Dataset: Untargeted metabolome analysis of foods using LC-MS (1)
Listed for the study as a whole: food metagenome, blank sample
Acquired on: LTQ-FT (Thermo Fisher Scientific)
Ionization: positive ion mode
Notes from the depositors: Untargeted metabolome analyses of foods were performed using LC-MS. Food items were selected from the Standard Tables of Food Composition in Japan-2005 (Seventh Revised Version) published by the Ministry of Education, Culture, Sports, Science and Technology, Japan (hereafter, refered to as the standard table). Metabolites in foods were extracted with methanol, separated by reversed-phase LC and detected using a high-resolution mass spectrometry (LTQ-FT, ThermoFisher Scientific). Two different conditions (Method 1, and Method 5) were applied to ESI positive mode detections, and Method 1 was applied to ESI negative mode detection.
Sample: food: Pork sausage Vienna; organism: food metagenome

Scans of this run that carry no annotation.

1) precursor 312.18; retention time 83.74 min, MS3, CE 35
m/z|I (%)
227.030|100

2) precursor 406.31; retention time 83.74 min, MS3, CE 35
m/z|I (%)
252.312|100

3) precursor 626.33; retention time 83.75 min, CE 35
m/z|I (%)
312.201|100
313.226|58
365.102|6
469.849|5
483.194|5
546.429|5
608.425|12

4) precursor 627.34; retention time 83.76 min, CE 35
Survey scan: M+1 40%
m/z|I (%)
312.254|12
314.226|100

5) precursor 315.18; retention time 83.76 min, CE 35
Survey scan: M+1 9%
m/z|I (%)
112.024|54
113.058|24
134.893|15
160.829|14
162.031|10
171.116|6
173.062|6
187.123|11
188.096|15
192.158|24
193.144|26
199.884|7
201.007|100
202.030|100
204.072|5
229.104|62
230.128|63
232.113|7

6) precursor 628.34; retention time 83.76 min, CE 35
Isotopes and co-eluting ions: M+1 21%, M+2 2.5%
m/z|I (%)
314.209|100
315.229|47

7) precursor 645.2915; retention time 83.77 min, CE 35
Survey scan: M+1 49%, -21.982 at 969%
m/z|I (%)
334.178|100
488.498|5

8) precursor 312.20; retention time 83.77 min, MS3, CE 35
m/z|I (%)
112.089|6
182.971|9
197.078|16
227.000|100
231.074|10

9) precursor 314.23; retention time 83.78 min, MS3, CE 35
m/z|I (%)
111.987|45
131.085|5
134.869|14
148.787|6
160.987|6
173.127|7
180.751|12
187.064|9
192.134|19
199.184|8
201.128|100
203.084|9
225.109|6
229.085|53
231.120|7
284.277|11

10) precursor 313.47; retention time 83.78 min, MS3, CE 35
m/z|I (%)
111.993|30
135.038|4
160.856|12
187.149|8
192.045|26
201.120|70
227.114|61
228.107|100
229.132|30

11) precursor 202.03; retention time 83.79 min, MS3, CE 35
m/z|I (%)
136.006|33
143.873|27
170.991|31
172.037|100
172.854|18
174.051|75

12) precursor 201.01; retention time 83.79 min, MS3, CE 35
m/z|I (%)
134.954|32
143.065|10
171.099|100
173.036|47

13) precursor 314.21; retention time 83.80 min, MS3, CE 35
m/z|I (%)
102.922|7
111.901|39
131.138|9
160.824|37
192.095|50
199.409|4
201.196|100
203.231|14
211.118|7
228.005|25
229.154|87

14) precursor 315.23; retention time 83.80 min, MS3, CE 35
m/z|I (%)
111.989|60
112.847|9
161.891|39
174.077|36
192.809|17
201.504|16
202.132|100
210.736|29
228.498|19
229.156|26
230.142|27

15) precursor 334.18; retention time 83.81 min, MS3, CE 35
m/z|I (%)
321.150|100

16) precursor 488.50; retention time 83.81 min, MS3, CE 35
m/z|I (%)
186.130|5
332.133|100
333.277|72
340.260|10
354.422|8

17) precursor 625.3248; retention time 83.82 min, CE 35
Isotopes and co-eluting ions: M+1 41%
m/z|I (%)
312.238|10
313.142|14
314.164|100

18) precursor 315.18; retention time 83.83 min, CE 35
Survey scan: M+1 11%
m/z|I (%)
112.017|95
113.029|23
130.941|7
134.999|14
161.004|26
162.040|6
173.039|5
187.228|13
188.111|10
192.151|34
193.183|29
199.055|6
201.099|100
202.146|73
228.182|6
229.032|71
230.053|72
231.207|6

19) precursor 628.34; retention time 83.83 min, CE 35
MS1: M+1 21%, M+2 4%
m/z|I (%)
314.189|100
315.261|36

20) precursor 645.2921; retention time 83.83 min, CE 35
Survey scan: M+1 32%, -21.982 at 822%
m/z|I (%)
334.226|100
487.976|7

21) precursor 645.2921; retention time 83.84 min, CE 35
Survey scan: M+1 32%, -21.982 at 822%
m/z|I (%)
334.233|25
335.349|32
336.194|100
490.372|19

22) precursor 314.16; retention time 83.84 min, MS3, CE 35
m/z|I (%)
111.970|72
135.007|13
161.070|24
171.176|13
173.168|9
180.788|12
187.070|13
192.202|24
201.037|100
211.076|11
212.864|6
229.116|75
231.167|6

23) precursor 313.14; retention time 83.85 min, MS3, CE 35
m/z|I (%)
163.886|4
170.935|9
226.984|49
228.089|100
229.060|9
284.286|8

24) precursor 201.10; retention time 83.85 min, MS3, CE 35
m/z|I (%)
68.550|5
78.884|5
101.579|6
122.978|5
134.939|43
142.998|10
153.156|4
158.934|13
171.138|100
173.022|77

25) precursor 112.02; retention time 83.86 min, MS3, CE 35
m/z|I (%)
68.924|100
84.051|17

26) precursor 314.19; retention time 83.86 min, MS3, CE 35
m/z|I (%)
111.929|35
149.316|11
161.106|48
172.993|6
187.000|22
192.336|54
201.115|100
212.135|29
213.100|5
229.116|48
284.498|6

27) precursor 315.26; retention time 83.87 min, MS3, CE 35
m/z|I (%)
111.901|94
112.920|35
167.033|13
173.207|9
201.281|5
202.132|39
229.009|100

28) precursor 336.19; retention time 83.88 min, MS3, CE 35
m/z|I (%)
261.875|100

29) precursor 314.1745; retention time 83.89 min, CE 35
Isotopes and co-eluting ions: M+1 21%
m/z|I (%)
111.930|54
161.030|16
173.043|4
187.047|11
192.200|34
201.010|100
211.006|7
227.131|13
228.145|44
229.127|56
231.123|7

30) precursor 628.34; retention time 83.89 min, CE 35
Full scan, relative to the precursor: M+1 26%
m/z|I (%)
314.223|100
315.242|81
